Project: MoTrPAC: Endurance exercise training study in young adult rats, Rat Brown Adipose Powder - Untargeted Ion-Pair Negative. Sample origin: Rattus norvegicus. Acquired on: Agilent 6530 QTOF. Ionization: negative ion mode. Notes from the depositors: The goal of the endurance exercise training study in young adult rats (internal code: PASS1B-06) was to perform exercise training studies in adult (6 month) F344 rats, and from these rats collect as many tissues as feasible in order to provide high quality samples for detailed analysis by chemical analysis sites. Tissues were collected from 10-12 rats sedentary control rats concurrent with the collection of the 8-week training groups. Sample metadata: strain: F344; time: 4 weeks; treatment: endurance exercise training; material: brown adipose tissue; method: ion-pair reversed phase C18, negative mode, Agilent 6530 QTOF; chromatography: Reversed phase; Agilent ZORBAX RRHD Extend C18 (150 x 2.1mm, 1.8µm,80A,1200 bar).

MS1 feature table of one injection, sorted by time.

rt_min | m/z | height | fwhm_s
8.59 | 813.075 | 4.7e3 | 11
8.59 | 1163.104 | 4.1e3 | 11
8.59 | 1100.116 | 3.4e3 | 11
8.59 | 815.028 | 3.3e3 | 10
8.59 | 1086.150 | 3.1e3 | 10
8.59 | 430.063 | 2.8e3 | 10
8.59 | 1162.090 | 2.4e3 | 8
8.61 | 510.061 | 6.6e3 | 13
8.61 | 722.195 | 5.1e3 | 6
8.61 | 450.041 | 4.7e3 | 13
8.61 | 737.084 | 4.1e3 | 10
8.61 | 816.044 | 3.8e3 | 12
8.61 | 526.028 | 3.7e3 | 12
8.61 | 529.004 | 2.8e3 | 14
8.61 | 453.015 | 2.6e3 | 14
8.63 | 438.128 | 7.4e3 | 6
8.63 | 509.995 | 5.0e3 | 16
8.63 | 1169.123 | 4.2e3 | 7
8.63 | 375.131 | 2.7e3 | 6
8.63 | 535.019 | 2.4e3 | 15
8.64 | 546.065 | 8.2e3 | 5
8.64 | 678.159 | 2.9e3 | 5
8.64 | 132.923 | 2.4e3 | 26
8.66 | 516.011 | 9.1e3 | 22
8.66 | 410.046 | 8.6e3 | 4
8.66 | 394.091 | 8.3e3 | 6
8.66 | 885.056 | 4.2e3 | 9
8.66 | 411.042 | 4.1e3 | 5
8.66 | 879.039 | 2.6e3 | 10
8.66 | 668.229 | 2.3e3 | 5
8.68 | 1011.311 | 2.5e3 | 12
8.68 | 234.976 | 2.5e3 | 20
8.68 | 530.960 | 2.4e3 | 14
8.68 | 407.044 | 2.3e3 | 5
8.69 | 855.226 | 6.8e3 | 6
8.69 | 217.003 | 6.0e3 | 26
8.69 | 130.944 | 4.8e3 | 20
8.69 | 600.989 | 3.9e3 | 23
8.73 | 161.914 | 4.7e3 | 21
8.76 | 299.006 | 3.5e3 | 24
8.76 | 222.952 | 2.8e3 | 21
8.76 | 685.965 | 2.3e3 | 17
8.78 | 869.213 | 5.8e3 | 6
8.79 | 330.061 | 3.6e3 | 5
8.81 | 141.017 | 3.7e3 | 24
8.83 | 280.159 | 2.8e3 | 22
8.86 | 219.978 | 4.0e3 | 22
8.88 | 143.991 | 3.4e3 | 24
8.88 | 124.984 | 3.1e3 | 23
8.88 | 476.095 | 2.4e3 | 7
8.89 | 225.926 | 4.3e3 | 21
8.89 | 326.193 | 2.4e3 | 26
8.96 | 245.034 | 2.5e3 | 8
8.99 | 328.045 | 9.3e3 | 6
8.99 | 582.192 | 8.2e3 | 6
9.04 | 940.199 | 4.8e3 | 6
9.06 | 960.208 | 3.6e3 | 10
9.06 | 917.724 | 3.0e3 | 5
9.06 | 844.358 | 2.9e3 | 9
9.08 | 711.071 | 1.1e4 | 7
9.08 | 306.076 | 3.6e3 | 8
9.09 | 667.064 | 6.9e3 | 9
9.11 | 959.210 | 7.5e3 | 10
9.11 | 305.070 | 5.3e3 | 6
9.11 | 1194.787 | 3.6e3 | 5
9.11 | 651.096 | 3.6e3 | 7
9.11 | 261.073 | 2.8e3 | 7
9.11 | 247.057 | 2.4e3 | 6
9.11 | 671.076 | 2.3e3 | 10
9.13 | 1166.277 | 1.1e4 | 4
9.13 | 1007.240 | 6.7e3 | 5
9.13 | 1188.256 | 4.9e3 | 5
9.13 | 980.190 | 4.8e3 | 10
9.13 | 740.086 | 2.5e3 | 10
9.14 | 485.102 | 1.1e4 | 6
9.14 | 576.105 | 5.4e3 | 5
9.14 | 1029.222 | 2.3e3 | 4
9.16 | 146.966 | 7.1e3 | 5
9.16 | 272.995 | 2.7e3 | 4
9.16 | 214.987 | 2.6e3 | 4
9.18 | 824.182 | 8.3e3 | 4
9.18 | 765.159 | 5.9e3 | 3
9.18 | 338.066 | 5.6e3 | 5
9.18 | 976.194 | 3.9e3 | 3
9.19 | 350.037 | 5.9e3 | 4
9.19 | 1043.696 | 5.1e3 | 6
9.19 | 1149.213 | 4.8e3 | 7
9.19 | 938.177 | 3.9e3 | 6
9.19 | 218.968 | 3.0e3 | 5
9.21 | 304.061 | 4.1e3 | 9
9.23 | 1036.162 | 1.2e4 | 8
9.23 | 923.103 | 7.1e3 | 8
9.23 | 1150.690 | 6.1e3 | 5
9.23 | 1124.519 | 5.5e3 | 4
9.23 | 1125.185 | 3.9e3 | 5
9.23 | 1185.241 | 3.7e3 | 7
9.23 | 974.206 | 2.9e3 | 6
9.23 | 483.021 | 2.9e3 | 6
9.23 | 1151.188 | 2.7e3 | 6
9.24 | 1194.865 | 8.7e3 | 5
